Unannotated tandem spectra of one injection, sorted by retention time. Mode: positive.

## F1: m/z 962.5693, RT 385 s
151.1571 17
155.0096 60
156.0148 21
198.0524 30
216.0620 81
251.2395 63
294.2780 123
295.2827 17
325.2722 999
326.2773 248
343.2162 18
405.2374 70
406.2454 47
445.2344 21
448.2780 183
449.2834 58
450.2824 25
466.2915 758
467.2934 200
468.2931 46
510.2557 17
863.3889 17

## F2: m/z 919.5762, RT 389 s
155.0071 128
216.0624 155
230.1141 168
313.2736 685
314.2743 159
325.2710 635
326.2780 107
393.2351 111
405.2378 94
433.2362 289
436.2820 316
437.2799 125
438.2812 85
448.2824 194
454.2901 999
455.2959 178
466.2890 779
467.2988 245
468.2993 122
476.2715 446
477.2775 110
478.2736 86

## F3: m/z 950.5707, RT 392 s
135.1179 65
155.0059 74
198.0538 65
198.9671 64
216.0615 132
259.8681 62
282.2788 70
313.2739 727
314.2741 238
315.2786 94
315.3337 64
325.2751 110
393.2319 133
394.2483 62
436.2852 240
437.2840 121
438.2976 74
454.2924 999
455.2982 155
456.2966 111
519.2679 84
739.4380 63

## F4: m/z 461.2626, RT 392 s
93.0722 103
97.1057 106
113.0760 105
116.0695 335
117.0726 230
124.9426 125
140.0805 118
184.1459 113
199.0643 113
211.1441 165
233.0868 118
265.2534 149
266.2579 120
289.1218 105
381.3177 194
397.1555 118
398.3278 149
399.3285 330
421.7444 105
432.2346 106
458.4008 999
459.4085 199

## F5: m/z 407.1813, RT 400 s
108.8445 87
132.0832 97
133.1037 106
135.0786 92
136.0831 126
140.0687 94
144.0431 104
157.1031 100
163.0974 87
173.1323 95
174.0358 123
178.0817 94
185.1317 101
213.0263 94
213.9557 104
221.1236 101
241.0069 100
279.1525 89
289.1945 125
300.1295 97
394.6993 104
407.1811 999

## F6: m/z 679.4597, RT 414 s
80.9496 36
86.0973 36
109.0645 32
109.1039 36
174.1093 38
175.0916 36
186.1257 32
191.0967 34
229.1674 31
244.2300 34
251.1372 33
257.1484 35
284.1748 31
315.1996 34
355.1955 36
359.1550 31
365.1319 52
441.1070 31
458.2322 34
519.7889 38
654.8829 32
679.4605 999

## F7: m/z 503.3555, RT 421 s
95.0807 89
119.0936 112
129.1004 84
136.0588 160
158.0623 96
175.0548 95
184.0731 87
189.0687 116
191.0637 87
234.0255 84
249.0530 92
253.1730 87
261.1217 119
264.0634 169
277.2113 129
293.0762 84
293.2770 99
327.2801 125
328.2373 84
328.2961 137
441.9506 85
503.3512 999

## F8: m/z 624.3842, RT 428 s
171.1016 19
274.9312 12
287.9469 12
289.9407 16
290.9268 13
331.9533 25
333.9486 13
351.9582 21
353.9563 13
393.9694 38
413.9761 33
415.9728 32
455.9862 41
457.9789 11
475.9928 41
477.9891 61
483.3656 47
484.3688 15
540.0061 141
541.0069 21
558.0167 49
622.0292 999

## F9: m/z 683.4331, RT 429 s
123.1184 78
127.0577 91
133.0601 115
187.1195 87
213.0842 80
217.1746 83
218.1482 101
221.0674 75
283.1828 78
301.1366 103
311.2574 107
330.0692 86
341.2013 77
347.1532 121
351.1794 79
366.2185 82
396.0588 87
401.2221 78
509.3919 178
510.3828 148
584.7428 79
683.4325 999

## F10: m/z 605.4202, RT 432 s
84.0804 29
99.0842 25
116.0739 22
119.0914 20
127.1429 21
136.1202 20
177.0459 26
194.1229 21
204.0677 22
283.2840 21
301.1383 41
301.1758 20
302.1342 27
307.2345 30
308.7500 20
325.2080 22
327.1800 53
327.2302 156
328.2311 30
329.2374 23
368.9739 20
605.4234 999

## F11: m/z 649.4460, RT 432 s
109.1039 60
125.0986 69
171.0961 77
183.1518 59
244.1411 56
245.1334 76
266.2589 58
307.2412 60
309.1448 61
321.2430 62
326.1697 59
327.2266 57
355.2235 59
359.8143 59
505.3611 96
509.3813 314
510.3864 185
531.2304 59
568.9883 58
614.8894 57
646.6022 59
649.4482 999

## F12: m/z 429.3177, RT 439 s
107.0868 35
123.1162 39
126.0715 34
132.1024 81
133.0670 37
133.1018 34
141.1378 32
149.0237 35
163.1455 33
164.0699 34
173.1296 35
226.1202 62
231.1032 34
235.1061 42
241.0716 33
324.2018 40
324.3241 45
333.2874 33
383.8165 33
395.2561 33
427.2436 44
429.3181 999

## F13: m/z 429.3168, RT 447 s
80.9513 137
95.0540 149
104.0601 129
115.0396 114
129.0687 149
132.1002 119
147.1157 114
153.0520 112
158.0664 165
189.0960 110
191.1019 103
197.1227 132
213.1568 103
219.1358 105
224.8785 112
241.1210 107
282.0975 112
311.2979 105
324.3270 151
339.2288 102
371.1852 102
429.3183 999

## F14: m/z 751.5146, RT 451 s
90.0651 57
129.0575 80
135.0833 54
147.9145 52
177.1062 54
181.0570 52
230.1202 55
274.9556 56
327.2363 98
341.2273 56
343.2095 53
362.2280 56
365.1620 54
412.2384 60
440.2391 118
453.2598 113
506.2063 55
506.6984 55
610.0444 53
652.3980 55
687.6295 57
751.5137 999

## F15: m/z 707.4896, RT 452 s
89.0624 27
109.0977 32
133.0808 49
144.9344 25
164.0635 25
214.1186 30
224.0418 30
241.0901 27
244.8984 25
245.1069 30
259.0837 30
283.2603 53
284.2050 29
301.1416 25
327.2323 63
329.2094 32
343.2209 47
346.0026 25
347.2645 31
413.2763 26
468.3721 26
707.4902 999

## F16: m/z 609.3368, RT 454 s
109.1029 52
113.1416 19
155.1021 33
239.2321 26
278.1163 25
298.8040 18
305.2327 19
305.9589 21
311.2524 34
313.2100 23
315.2315 34
321.2397 19
322.2672 29
327.2286 85
328.2294 49
467.3732 140
467.4422 21
468.3715 92
469.3772 23
470.3821 19
607.3692 22
609.3391 999

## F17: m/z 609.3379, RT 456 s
110.1048 39
124.0133 39
132.0440 41
169.0916 49
267.0953 39
297.2424 51
300.2831 37
305.2429 63
307.2134 43
312.2174 45
322.2730 48
327.2270 128
328.2316 85
329.2386 48
331.2077 40
337.2255 46
340.6874 43
467.3709 122
468.3763 85
471.1637 41
565.8207 41
609.3363 999

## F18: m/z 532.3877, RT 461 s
116.0696 207
121.1107 230
134.0940 178
136.0584 306
137.0984 210
243.9164 178
273.1194 178
276.0047 172
283.2675 175
290.2553 163
322.2422 169
323.1974 183
323.2436 186
335.1155 198
343.2341 183
345.2339 175
368.3520 195
393.2199 198
407.1969 218
469.6550 233
473.9636 163
532.3859 999

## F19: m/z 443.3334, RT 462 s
87.0554 16
98.0994 24
109.1019 24
118.0871 15
120.0435 15
121.1021 20
138.9690 15
159.0861 16
179.8554 15
197.1228 15
198.1398 17
217.0928 16
218.0750 16
218.1631 15
241.1181 15
248.8712 15
261.1326 32
301.1335 15
357.9581 19
371.1901 16
439.7722 19
443.3326 999

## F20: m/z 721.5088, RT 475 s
82.9451 58
89.0586 64
131.0660 51
133.0877 49
177.1122 49
177.1704 51
213.0931 51
222.8978 52
231.1608 51
250.1334 49
284.8152 50
316.0367 65
328.2253 73
339.0790 51
352.2608 61
353.3100 52
416.0125 51
453.2576 75
486.2418 49
563.3227 50
622.0372 75
721.5031 999

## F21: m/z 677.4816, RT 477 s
115.0846 38
124.0909 48
133.0832 51
147.0721 38
175.1101 44
208.1229 40
209.1249 35
268.1296 37
281.1306 41
284.8623 37
286.8519 37
323.2509 41
327.2268 75
329.2407 43
351.1747 38
351.2508 105
362.8148 42
371.2140 43
375.2514 36
392.1802 37
673.0918 35
677.4786 999

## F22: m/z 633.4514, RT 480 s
133.0694 61
137.1321 62
184.8940 90
239.1714 71
248.0880 59
248.1819 79
271.1031 64
282.3016 67
298.1585 56
302.1357 78
305.2483 108
321.2372 78
327.2299 169
329.2035 56
335.1722 57
341.1981 68
351.2512 419
352.2500 122
382.3036 58
495.4001 64
618.3453 58
633.4504 999

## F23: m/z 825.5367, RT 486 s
118.9029 23
213.0525 26
231.2878 25
233.0779 25
277.1089 26
294.2141 28
346.1654 23
349.2756 40
351.2511 341
352.2542 45
353.2603 42
363.1637 25
441.2141 45
442.2123 28
497.2758 999
498.2779 263
499.2854 53
519.2572 56
520.2618 33
617.2039 23
619.1837 25
822.4659 26

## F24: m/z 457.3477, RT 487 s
109.1040 20
110.0758 32
111.1189 18
112.0764 21
114.0930 24
145.0972 18
156.1266 22
203.1405 21
207.2177 19
231.0672 25
245.1287 21
258.8375 18
261.1223 19
261.1746 18
265.0432 28
269.1195 19
274.0862 21
373.2170 25
376.7081 18
396.7162 19
397.3380 24
457.3488 999

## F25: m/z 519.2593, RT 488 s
136.0590 61
142.0889 48
151.1718 47
176.9853 47
185.0021 59
215.0883 51
221.0703 47
250.0391 52
251.0471 233
252.0496 70
307.1075 266
307.1766 65
308.1110 97
309.1095 46
351.2477 51
363.1722 229
364.1750 135
365.1760 59
419.2341 102
419.2705 51
492.8301 51
519.2604 999

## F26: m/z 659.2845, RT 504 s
121.0715 113
131.0865 102
135.1203 113
190.9485 117
197.1313 119
267.1151 110
292.9948 115
300.1456 111
327.2292 167
328.2292 138
351.2545 126
352.2482 115
359.2192 101
375.2512 110
386.1649 101
388.2967 104
404.3182 128
505.8532 101
532.8816 104
615.7677 111
657.4189 117
659.2829 999

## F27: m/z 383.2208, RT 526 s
81.0730 413
83.0863 409
93.0711 425
97.1037 759
98.9892 385
100.0771 465
107.0855 723
111.1167 422
114.0920 634
121.1002 397
123.1213 462
125.0924 526
135.1283 417
142.1226 413
149.1358 417
153.1286 449
177.1599 831
214.2565 546
303.2990 999
321.3166 706
338.3418 919
383.2199 666

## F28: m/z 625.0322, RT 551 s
269.9385 14
274.9305 12
289.9435 19
290.9265 12
291.9360 12
331.9514 33
351.9591 19
393.9692 47
395.9595 13
413.9737 29
415.9702 29
455.9860 34
457.9820 13
475.9903 39
476.9966 15
477.9874 73
540.0045 175
541.0057 40
558.0153 57
559.0181 24
622.0280 999
623.0297 367

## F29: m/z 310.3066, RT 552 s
114.9478 267
119.0803 263
121.0975 300
123.1182 230
126.0884 280
136.1223 234
139.1211 230
144.1407 275
147.0573 321
157.0241 238
161.1357 243
179.1413 259
185.1855 238
205.2077 312
224.1098 288
249.1373 284
249.8689 238
251.1021 259
253.1378 238
256.2522 234
285.1670 267
310.3107 999

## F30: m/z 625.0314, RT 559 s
125.9915 10
289.9407 12
331.9524 26
333.9482 11
351.9586 14
353.9528 10
373.9619 11
393.9683 46
413.9735 23
415.9696 29
455.9844 32
457.9802 13
475.9901 34
477.9870 58
478.9891 16
540.0029 128
541.0054 30
558.0143 47
559.0183 13
622.0268 999
623.0288 320

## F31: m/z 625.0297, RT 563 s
125.9904 13
274.9320 11
289.9414 19
291.9378 10
329.9562 11
331.9524 22
333.9460 11
351.9581 12
393.9686 37
413.9736 25
415.9719 25
455.9850 28
457.9824 14
475.9912 27
477.9880 60
478.9843 11
540.0034 128
541.0067 35
558.0134 42
559.0148 13
622.0273 999
623.0289 324

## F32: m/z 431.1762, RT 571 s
95.0871 40
96.0876 33
107.0887 46
119.0825 34
173.1319 42
195.0625 41
202.1212 33
210.9969 33
211.1413 45
216.1034 32
221.1231 33
259.9380 35
270.3173 32
300.1998 33
302.2905 36
307.1309 32
334.1438 40
371.1301 33
415.1449 100
416.1535 96
429.3210 73
431.1761 999

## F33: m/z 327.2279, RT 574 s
98.9970 104
109.1058 87
110.1047 106
114.1330 91
115.9645 128
123.1204 86
128.0565 76
134.1029 77
135.1153 82
147.1223 86
152.1138 93
168.0719 109
169.0872 118
173.1032 100
185.0908 79
198.1031 88
259.1471 73
284.2920 147
325.2104 213
325.2478 158
325.3314 93
327.2248 999

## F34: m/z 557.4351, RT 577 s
121.0646 11
129.0707 12
149.0646 9
160.0222 10
170.1449 11
199.1564 11
211.1412 10
221.1349 12
277.2106 9
293.3376 13
298.2886 10
348.8655 9
353.2005 11
358.4348 9
360.1891 13
384.1585 11
392.0739 10
407.3241 11
501.0659 10
552.9008 10
555.3995 13
557.4354 999

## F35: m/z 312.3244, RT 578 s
62.0327 126
86.0583 106
95.0828 88
100.0716 87
102.0900 120
105.0313 104
116.1061 188
124.1081 93
128.1060 104
130.1191 106
137.0933 103
142.1216 118
149.0622 108
175.1543 93
195.9936 97
209.1365 91
210.8756 87
265.1329 87
269.1844 94
276.7838 90
283.1555 100
312.3220 999

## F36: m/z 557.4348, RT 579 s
101.0685 14
117.0909 15
122.1013 15
123.0939 15
156.0590 13
209.1214 16
230.2182 13
242.8521 13
244.2791 13
263.2332 13
265.1588 13
283.1897 20
285.1063 14
302.1453 14
347.1487 15
352.1553 15
356.1579 15
388.1152 14
391.2190 13
512.3638 13
544.3805 16
557.4351 999

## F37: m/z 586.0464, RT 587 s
124.0330 81
124.0839 85
125.9963 92
146.0585 110
168.0101 85
173.1503 81
222.9922 92
246.1312 84
248.9835 75
270.9910 123
331.9510 81
373.9460 79
393.9599 150
441.2957 83
445.0348 75
455.9867 91
475.9886 244
551.3271 91
558.0118 999
559.0095 143
583.5696 104
586.0420 390

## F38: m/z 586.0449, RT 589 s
84.0492 82
143.0140 84
158.1594 103
161.0927 81
204.0475 82
244.1331 91
246.9832 105
261.2281 92
265.1265 82
284.8111 86
301.1349 87
308.9380 101
316.3822 85
329.9711 108
367.6647 85
455.9855 116
475.9923 152
500.3766 94
540.0068 86
558.0128 999
559.0179 140
586.0428 485

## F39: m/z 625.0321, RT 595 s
125.9911 13
269.9344 12
289.9412 17
331.9511 23
351.9569 21
353.9531 13
393.9690 38
413.9761 30
415.9700 21
455.9861 24
457.9800 16
475.9920 37
477.9877 62
540.0038 133
541.0077 35
558.0132 43
559.0179 12
622.0267 999
623.0294 304

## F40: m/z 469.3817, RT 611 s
93.0759 76
101.0746 70
110.1005 70
120.0912 76
132.1009 63
133.1081 67
161.0978 64
175.0755 66
177.0431 63
187.0023 97
232.0285 84
234.2289 92
245.1437 110
327.2364 70
354.3599 64
359.2146 81
369.2446 64
452.2894 67
467.2849 122
467.3555 82
467.5358 100
469.3873 999

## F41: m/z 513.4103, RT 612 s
93.0740 77
115.0587 68
124.0973 83
135.0784 57
157.0715 57
165.1266 66
172.0900 64
175.1492 71
190.8684 62
192.1310 59
211.0201 63
226.1020 56
253.1758 59
256.2615 110
282.9626 68
323.1951 75
327.1861 67
333.0730 64
411.2574 62
427.7904 56
469.3354 94
513.4092 999

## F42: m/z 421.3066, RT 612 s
136.0692 32
146.9765 24
149.0199 40
160.1179 28
195.1349 25
210.1001 26
216.1065 26
243.1312 24
253.1283 37
309.1821 87
312.0661 32
321.1095 41
321.1451 30
333.9479 28
350.2113 30
365.2442 448
366.2490 91
373.1855 28
375.2508 30
406.3944 26
419.1958 43
421.3080 999

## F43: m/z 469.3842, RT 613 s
101.0586 64
112.1246 78
115.0395 56
171.0070 55
183.2162 72
198.0837 58
199.1145 65
234.1864 76
240.1002 56
245.1420 158
255.0676 59
259.1377 59
287.1678 57
300.2931 56
303.1970 88
325.2810 59
363.0109 56
430.1620 56
466.5245 80
467.3837 78
467.5343 131
469.3848 999

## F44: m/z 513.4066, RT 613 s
123.0852 58
129.0912 74
165.1752 63
231.0788 63
271.2072 55
276.1727 54
279.8150 55
283.1365 57
297.1701 66
299.2090 69
308.8335 55
309.2144 58
320.7997 56
334.8130 82
363.7953 55
367.2193 55
373.2316 66
398.3046 57
470.3438 64
471.3270 57
499.1462 65
513.4093 999

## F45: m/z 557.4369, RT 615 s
153.1404 85
169.0889 79
183.1490 83
188.9131 78
190.9070 98
196.9719 92
216.2147 107
221.1470 78
235.0054 86
241.0498 82
263.1336 79
272.0328 79
279.1936 79
294.1386 76
298.9307 78
301.1618 95
306.8248 82
327.2042 85
340.2471 97
441.2989 83
443.1335 95
557.4363 999

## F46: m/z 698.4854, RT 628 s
90.9765 131
93.0664 110
115.1090 89
119.0848 88
120.9685 95
149.1304 109
158.0796 91
173.1580 104
174.1589 92
190.9006 121
281.2634 91
321.2358 127
359.1809 92
403.2231 97
446.1682 100
503.3341 92
523.5930 101
603.5505 133
603.7071 94
692.5892 92
696.4948 107
698.4803 999

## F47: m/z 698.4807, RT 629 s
113.1330 83
115.1100 90
146.9176 72
173.1530 120
190.1744 78
191.8998 72
221.1324 78
245.8915 72
280.2676 75
281.2468 99
282.2177 83
285.8087 76
290.8785 79
309.1883 73
322.2448 107
325.2226 104
355.2663 81
379.2930 71
411.1329 71
636.9838 77
661.3329 76
698.4827 999

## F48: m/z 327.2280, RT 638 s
123.1140 54
128.0387 54
141.0693 62
155.1023 49
168.1412 57
215.8891 87
217.1687 57
220.8672 82
228.8946 84
233.9020 57
238.8914 62
240.8740 56
251.9031 52
256.2625 49
257.0239 67
265.2586 53
279.8983 57
284.2918 72
285.2178 71
325.2112 139
325.2733 55
327.2254 999

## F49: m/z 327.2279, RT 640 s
86.0954 50
97.0645 54
107.0580 73
118.9656 62
158.8704 54
166.0706 57
192.8748 74
194.8691 52
202.8600 78
213.8828 56
218.1981 51
223.0519 54
230.8628 58
233.8967 61
238.1791 97
241.1517 54
243.8833 72
246.8711 52
263.8877 69
279.2070 55
325.2100 108
327.2275 999

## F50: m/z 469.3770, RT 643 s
95.0869 85
121.0998 75
127.0129 59
132.9982 73
157.0218 72
162.0050 66
176.0686 61
183.0452 69
199.0291 64
231.8743 62
239.0604 69
255.0836 62
276.1696 61
287.1720 170
288.1779 92
306.1741 60
313.1382 71
375.2353 61
451.3138 64
454.2323 69
467.5376 70
469.3827 999

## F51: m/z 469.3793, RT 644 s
87.0572 63
106.0731 74
109.0748 55
135.1202 67
137.1309 66
146.1046 57
165.1243 64
173.1113 55
181.0462 64
189.0058 62
199.0390 61
223.0193 57
223.9108 57
241.0627 54
259.9224 57
287.1718 160
288.1795 82
315.2100 61
367.0330 55
453.8766 61
467.4603 55
469.3825 999

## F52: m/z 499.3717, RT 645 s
132.0006 90
137.0073 90
149.0979 96
166.0835 88
185.1317 82
204.0280 84
255.7953 102
271.1652 90
272.1600 90
273.1192 84
273.1771 999
274.1844 488
283.2870 91
286.0643 84
288.0479 85
296.9511 97
303.0588 102
349.2265 99
399.2020 112
400.2273 84
458.3893 85
474.2710 103

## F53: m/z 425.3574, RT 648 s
113.9549 119
130.9987 119
143.0013 135
155.9998 129
158.9958 138
165.0221 116
173.0048 147
174.9877 211
177.0089 189
185.0036 125
185.0224 184
186.9798 176
187.0099 217
187.0280 146
189.0062 150
189.0249 129
191.0089 125
205.0161 146
295.1214 143
325.2083 131
361.2032 117
425.3586 999

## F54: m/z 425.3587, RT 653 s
116.9723 257
119.9824 134
126.9658 141
130.9989 136
142.9976 141
157.0203 152
167.0332 239
172.0145 147
172.9901 231
173.0096 209
174.9877 182
176.9841 141
178.9813 160
180.9926 165
182.9930 138
185.0135 287
191.0075 189
199.0067 452
199.0329 151
215.0718 145
222.1147 136
425.3590 999

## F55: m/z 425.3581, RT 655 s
97.0684 105
118.9804 117
130.9938 147
132.9959 104
170.9950 170
171.0332 126
171.9990 149
173.0095 271
174.9905 267
177.0084 116
181.0553 125
184.9844 109
185.0088 132
186.9822 151
189.0052 116
197.0725 149
199.0030 117
199.0228 102
207.0688 100
337.1757 103
343.1923 137
425.3593 999

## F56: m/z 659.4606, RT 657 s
80.9477 78
143.1070 92
166.1091 108
184.9775 89
212.9855 97
235.1366 78
273.0863 122
319.2814 89
321.2384 82
322.2393 77
327.0246 75
355.1989 78
360.8254 82
420.2636 127
437.1869 77
463.1253 85
567.2162 83
567.4497 81
585.3147 90
631.2625 83
657.6576 79
659.4629 999

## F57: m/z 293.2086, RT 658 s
93.0683 98
105.0661 81
115.9638 999
116.9760 114
117.9593 581
119.9559 192
133.9725 110
137.1028 87
139.1258 107
161.9872 92
172.0744 81
176.1081 80
185.0963 92
185.9953 84
196.1636 90
203.0891 86
213.9438 98
227.0236 95
229.1611 84
229.9579 150
234.8851 107
275.0969 81

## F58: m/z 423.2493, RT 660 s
114.9735 377
116.9729 501
142.9928 381
144.9749 402
147.0099 381
155.0368 415
156.9743 373
158.9960 435
160.9924 526
170.9937 593
173.0107 398
174.9911 929
184.9821 531
185.0079 493
187.0019 427
189.0070 999
199.0005 908
199.0250 559
329.9824 381
341.1927 448
359.2097 394
421.2276 410

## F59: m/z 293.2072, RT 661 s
65.9326 125
93.9352 96
115.9645 621
116.9676 117
117.9601 999
119.9558 187
122.0707 121
122.9662 98
133.9770 171
134.0731 96
148.9581 103
173.1321 101
178.1113 101
180.9979 96
211.8440 98
211.9473 235
213.9351 101
230.9741 107
247.9694 216
262.2348 96
262.8790 90
268.2594 106

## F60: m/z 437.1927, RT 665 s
116.9728 122
121.0669 129
126.9636 142
148.0159 122
157.0267 129
158.9969 123
166.0194 179
175.0835 137
187.0050 125
189.0037 196
190.0025 171
195.9856 146
229.0107 123
249.0904 137
283.2170 142
299.0201 129
331.1800 156
373.1925 281
381.1767 123
435.2508 137
435.3211 160
437.1920 999

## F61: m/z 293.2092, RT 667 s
90.1122 71
92.9073 85
115.9640 999
116.9682 155
117.9592 618
118.9634 185
119.9572 143
119.9802 74
127.0711 71
133.9783 103
135.9046 94
137.9724 105
165.1370 91
177.0856 70
177.1252 66
184.0271 64
211.9470 135
229.9572 64
234.8928 64
247.9666 77
249.1877 66
250.1268 80

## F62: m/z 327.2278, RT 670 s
115.9664 222
116.9685 113
117.9591 97
118.9651 89
192.8717 211
194.8633 112
203.8860 83
210.8831 115
215.8873 137
217.8859 134
220.8660 154
228.8919 144
230.8733 93
233.8973 200
238.8803 115
240.8729 112
243.8808 99
245.8771 123
251.9079 108
256.8868 75
258.8964 73
327.2293 999

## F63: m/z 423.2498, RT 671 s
130.9975 327
158.9965 500
167.0344 392
169.0011 311
170.9979 441
173.0075 823
174.9911 999
176.9841 274
178.9978 287
181.0522 429
184.9852 364
185.0110 947
189.0043 651
190.0096 311
195.0698 404
199.0224 435
203.0188 367
215.0509 324
221.0805 311
255.0855 287
417.9928 293
421.2469 308

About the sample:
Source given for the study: environmental samples
Acquired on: maXis
Preparation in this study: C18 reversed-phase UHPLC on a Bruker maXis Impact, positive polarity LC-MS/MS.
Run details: setting: cave; material: bacterial isolate
Study: Cave Bacteria Metabolic Profiling
Keywords: Cave Bacteria
Accession: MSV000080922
